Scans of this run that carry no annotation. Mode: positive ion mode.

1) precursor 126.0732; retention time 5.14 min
56.9651 100 | 71.9519 12 | 75.0261 5 | 79.0210 4 | 84.9596 84 | 93.0366 45 | 102.9702 28 | 120.9808 15
126.0732 3

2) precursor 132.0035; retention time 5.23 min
53.0025 5 | 55.9347 37 | 56.9650 41 | 57.9350 5 | 62.9292 5 | 70.0439 4 | 71.9293 9 | 72.9372 56
86.0963 43 | 88.0214 19 | 90.9478 51 | 91.9239 7 | 93.0366 7 | 97.0076 100 | 99.0031 40 | 108.9584 8
113.9636 10 | 122.0191 60 | 125.9611 10

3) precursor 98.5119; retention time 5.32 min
52.9630 5 | 55.9347 28 | 56.9650 100 | 72.9371 27 | 75.9756 6 | 90.9477 7

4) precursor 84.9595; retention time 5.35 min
56.9650 100 | 71.9518 13 | 84.9596 15

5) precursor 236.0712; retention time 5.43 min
56.9651 100 | 73.9912 6 | 81.9737 5 | 231.9948 37 | 236.0715 24

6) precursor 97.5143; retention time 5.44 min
55.9347 27 | 56.9651 100 | 72.9371 23 | 87.0040 4 | 90.9477 13

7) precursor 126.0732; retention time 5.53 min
56.9651 100 | 71.9519 13 | 75.0260 8 | 79.0209 7 | 84.9596 85 | 93.0366 52 | 102.9702 28 | 120.9808 11
126.0731 3

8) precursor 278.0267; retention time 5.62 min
56.9651 100 | 73.9914 5 | 231.9947 47 | 236.0719 26 | 250.0057 62 | 255.0102 14 | 273.0221 5

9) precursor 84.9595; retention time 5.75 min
53.0025 5 | 56.9650 100 | 71.9519 11 | 84.9596 30

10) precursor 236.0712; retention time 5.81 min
51.9863 5 | 52.9625 4 | 55.9344 6 | 56.9651 100 | 73.9914 8 | 118.8436 6 | 134.8730 7 | 219.8598 6
231.9951 35 | 236.0716 31

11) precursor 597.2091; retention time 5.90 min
56.9592 2 | 62.9819 16 | 77.9689 3 | 91.9219 3 | 103.9846 9 | 118.9714 19 | 122.1580 2 | 162.9985 3
175.9993 2 | 191.0289 4 | 207.0232 2 | 535.0984 2 | 597.2101 100

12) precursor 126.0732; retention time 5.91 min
56.9651 100 | 71.9519 14 | 75.0259 8 | 79.0210 8 | 84.9596 85 | 93.0366 65 | 102.9702 25 | 120.9807 12
126.0729 5

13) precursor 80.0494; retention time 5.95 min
53.0026 11 | 56.9651 100 | 63.9980 4 | 80.0494 13

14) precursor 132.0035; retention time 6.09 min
53.0026 7 | 55.9347 45 | 56.9651 54 | 62.9290 6 | 71.9293 6 | 72.9371 60 | 78.9971 8 | 86.0964 27
88.0214 20 | 90.9477 51 | 93.0369 16 | 97.0075 100 | 99.0030 46 | 108.9582 7 | 113.9636 8 | 122.0193 68
125.9609 6

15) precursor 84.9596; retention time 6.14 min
53.0024 6 | 56.9651 100 | 71.9520 19 | 84.9596 26

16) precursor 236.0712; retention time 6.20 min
51.9868 6 | 55.9346 5 | 56.9651 100 | 73.9912 11 | 104.8633 5 | 121.1093 5 | 194.1280 6 | 231.9964 39
236.0711 13

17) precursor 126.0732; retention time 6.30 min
56.9651 100 | 71.9518 11 | 75.0261 11 | 79.0210 7 | 84.9596 87 | 93.0366 80 | 95.0157 3 | 102.9702 29
120.9807 12 | 126.0733 7

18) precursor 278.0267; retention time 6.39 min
56.9651 100 | 73.9912 5 | 74.9753 6 | 92.0018 3 | 213.9843 4 | 231.9950 61 | 232.9976 4 | 236.0715 27
237.0753 4 | 250.0056 69 | 251.0082 4 | 255.0110 15 | 261.0724 6 | 273.0220 10

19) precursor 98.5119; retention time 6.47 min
55.9347 14 | 56.9651 100 | 66.9733 5 | 72.9371 28

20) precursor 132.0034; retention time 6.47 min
53.0026 5 | 54.0057 4 | 55.0178 4 | 55.9347 38 | 56.9650 64 | 62.9293 10 | 72.9371 47 | 78.9972 6
86.0963 37 | 88.0220 6 | 90.9030 5 | 90.9476 29 | 93.0365 19 | 97.0076 100 | 99.0031 46 | 113.9636 7
122.0190 59 | 125.9608 5

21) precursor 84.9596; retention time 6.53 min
53.0026 4 | 56.9651 100 | 60.9056 3 | 71.9520 15 | 84.9597 26

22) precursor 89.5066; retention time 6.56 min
55.9346 28 | 56.9651 100 | 72.9373 20

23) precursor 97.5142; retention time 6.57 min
55.9347 22 | 56.9651 100 | 72.9371 17 | 90.9476 8

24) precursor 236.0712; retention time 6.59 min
56.9651 100 | 73.9914 9 | 79.0624 4 | 103.0556 4 | 139.1552 4 | 231.9949 43 | 236.0711 18

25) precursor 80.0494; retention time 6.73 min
53.0026 21 | 56.9651 100 | 63.9978 5 | 71.9602 4 | 80.0494 16

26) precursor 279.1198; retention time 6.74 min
55.9347 3 | 56.9651 73 | 73.9913 4 | 74.9753 4 | 80.9477 2 | 149.0234 7 | 213.9837 3 | 231.9950 35
232.9982 5 | 233.9917 3 | 237.0748 3 | 250.0055 37 | 251.0085 5 | 252.0018 3 | 255.0102 8 | 273.0210 4
279.1202 100

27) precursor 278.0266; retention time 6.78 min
56.9651 100 | 73.9914 4 | 231.9947 51 | 236.0712 13 | 250.0053 62 | 255.0101 10

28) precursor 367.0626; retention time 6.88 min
56.9651 100 | 91.9236 6 | 96.9178 6 | 168.0050 7 | 199.9988 7 | 201.0074 35 | 308.9567 7 | 321.0307 14
339.0442 8 | 344.0488 13

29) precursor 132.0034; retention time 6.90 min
53.0027 7 | 55.0548 4 | 55.9346 29 | 56.9650 24 | 57.0702 4 | 57.9351 6 | 62.9292 8 | 71.9293 7
72.9371 35 | 78.9972 5 | 86.0960 29 | 88.0213 17 | 90.9031 10 | 90.9476 23 | 97.0075 100 | 99.0032 43
105.0707 4 | 108.9581 7 | 113.9633 5 | 122.0191 67

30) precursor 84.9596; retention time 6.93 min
53.0027 4 | 56.9651 100 | 66.0014 3 | 71.9519 15 | 84.9597 29

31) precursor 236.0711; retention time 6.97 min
56.9651 100 | 73.9914 13 | 74.9755 4 | 101.1217 4 | 119.9486 4 | 134.8968 3 | 187.0278 6 | 195.8767 3
231.9954 44 | 236.0730 27

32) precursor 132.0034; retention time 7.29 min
53.0026 6 | 55.9346 35 | 56.9652 8 | 62.9293 7 | 70.9372 4 | 71.9290 6 | 72.9370 45 | 78.9969 4
86.0964 25 | 88.0215 10 | 90.9034 5 | 90.9475 34 | 97.0076 100 | 99.0034 39 | 113.9633 6 | 122.0192 60

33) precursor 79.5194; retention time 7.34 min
53.0025 17 | 56.9650 100 | 63.9978 10

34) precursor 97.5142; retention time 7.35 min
55.9346 17 | 56.9650 100 | 72.9371 20 | 90.9477 9

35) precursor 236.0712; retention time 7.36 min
56.9650 100 | 64.0762 4 | 73.9914 9 | 206.9612 5 | 231.9942 43 | 236.0711 11

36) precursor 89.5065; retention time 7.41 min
55.9347 32 | 56.9651 100 | 72.9371 19

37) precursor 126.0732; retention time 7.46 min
56.9651 100 | 71.9519 11 | 84.9596 82 | 93.0366 11 | 102.9702 32 | 120.9808 17

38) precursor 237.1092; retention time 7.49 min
55.9347 5 | 56.9651 100 | 73.9913 14 | 74.9752 3 | 123.0415 6 | 196.1684 3 | 231.9954 25

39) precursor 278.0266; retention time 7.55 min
56.9650 100 | 73.9912 4 | 74.9754 5 | 92.0018 3 | 213.9845 4 | 231.9948 62 | 232.9983 4 | 236.0715 21
237.0751 5 | 250.0054 71 | 251.0089 5 | 255.0107 15 | 273.0215 9

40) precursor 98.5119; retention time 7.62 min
55.9347 29 | 56.9650 100 | 72.9370 13 | 90.9478 8

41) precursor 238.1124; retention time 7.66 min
56.9651 100 | 73.9915 5 | 74.9755 4 | 79.0559 3 | 81.0696 4 | 89.9592 3 | 103.9696 4 | 123.0414 44
124.0452 4 | 230.9561 3 | 231.9950 33 | 232.9997 4 | 234.1033 4 | 238.1135 5

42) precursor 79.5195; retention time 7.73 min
53.0026 26 | 55.0181 4 | 56.9651 100 | 63.0619 3 | 63.9280 3 | 63.9977 5 | 66.5113 3

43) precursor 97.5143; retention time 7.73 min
55.9347 17 | 56.9651 100 | 72.9371 13 | 90.9478 8

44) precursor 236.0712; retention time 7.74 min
56.9651 100 | 73.9914 7 | 86.9545 4 | 231.9952 31 | 236.0703 8

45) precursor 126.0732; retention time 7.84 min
56.9651 100 | 71.9519 14 | 84.9596 79 | 93.0366 8 | 102.9702 26 | 120.9807 15

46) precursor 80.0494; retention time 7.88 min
53.0026 33 | 56.9651 100 | 60.9581 6 | 63.9980 9 | 80.0495 22

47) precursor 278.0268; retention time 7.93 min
56.9651 100 | 73.9914 8 | 213.9842 6 | 231.9951 58 | 232.9983 3 | 236.0713 16 | 237.0749 5 | 250.0057 60
251.0089 5 | 255.0111 13 | 273.0210 9

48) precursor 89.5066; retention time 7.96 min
52.2941 3 | 55.9347 56 | 56.9651 100 | 72.9372 37

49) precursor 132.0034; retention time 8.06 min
55.9347 19 | 56.9651 8 | 57.9351 16 | 62.9292 7 | 71.9291 4 | 72.9372 36 | 78.9973 5 | 86.0964 18
88.0217 5 | 90.9030 4 | 90.9476 22 | 91.0850 3 | 91.9252 4 | 97.0076 100 | 99.0034 36 | 113.9637 5
122.0192 52 | 125.9609 4

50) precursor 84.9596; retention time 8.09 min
53.0025 6 | 56.9651 100 | 71.9519 15 | 84.9597 23

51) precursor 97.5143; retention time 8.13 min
55.9347 23 | 56.9651 100 | 72.9371 17 | 90.9477 7 | 91.9212 5

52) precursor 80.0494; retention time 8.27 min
53.0026 47 | 55.0182 6 | 56.9651 100 | 63.9980 11 | 68.9298 7 | 80.0496 36

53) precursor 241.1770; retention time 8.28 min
56.9650 14 | 57.0820 6 | 71.0348 6 | 126.0311 7 | 232.0321 7 | 241.1772 100

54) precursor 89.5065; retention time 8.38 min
55.9347 63 | 56.9651 100 | 59.1400 5 | 62.3546 5 | 62.5141 5 | 70.5081 5 | 72.9372 68 | 73.5999 5
75.3712 5 | 78.5363 5

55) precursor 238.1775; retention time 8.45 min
51.0234 5 | 55.0546 4 | 56.9651 100 | 58.9584 3 | 73.9913 10 | 89.0596 4 | 111.0049 4 | 168.9035 4
196.1702 6 | 213.9570 5 | 231.9952 24 | 238.1778 83

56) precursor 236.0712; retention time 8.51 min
55.9346 5 | 56.9650 100 | 73.9912 10 | 114.8802 6 | 151.9405 6 | 175.8725 5 | 187.0256 6 | 231.9950 29
236.0713 23

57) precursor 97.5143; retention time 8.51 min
55.9347 15 | 56.9651 100 | 72.9371 19 | 90.9476 8

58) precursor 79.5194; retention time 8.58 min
50.2790 5 | 53.0025 38 | 53.0390 4 | 53.9392 4 | 55.0183 5 | 56.9651 100 | 63.9979 10 | 65.5609 4
75.7675 4 | 75.9474 4

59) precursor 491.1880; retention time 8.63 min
56.9651 100 | 172.9429 11 | 190.9530 16 | 195.9583 10 | 213.9691 9 | 445.1577 16 | 486.1846 9

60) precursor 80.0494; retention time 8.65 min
53.0026 51 | 55.0181 8 | 56.9651 100 | 63.9981 7 | 69.0839 6 | 80.0495 48

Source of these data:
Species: Homo sapiens
Instrument: Q Exactive
Run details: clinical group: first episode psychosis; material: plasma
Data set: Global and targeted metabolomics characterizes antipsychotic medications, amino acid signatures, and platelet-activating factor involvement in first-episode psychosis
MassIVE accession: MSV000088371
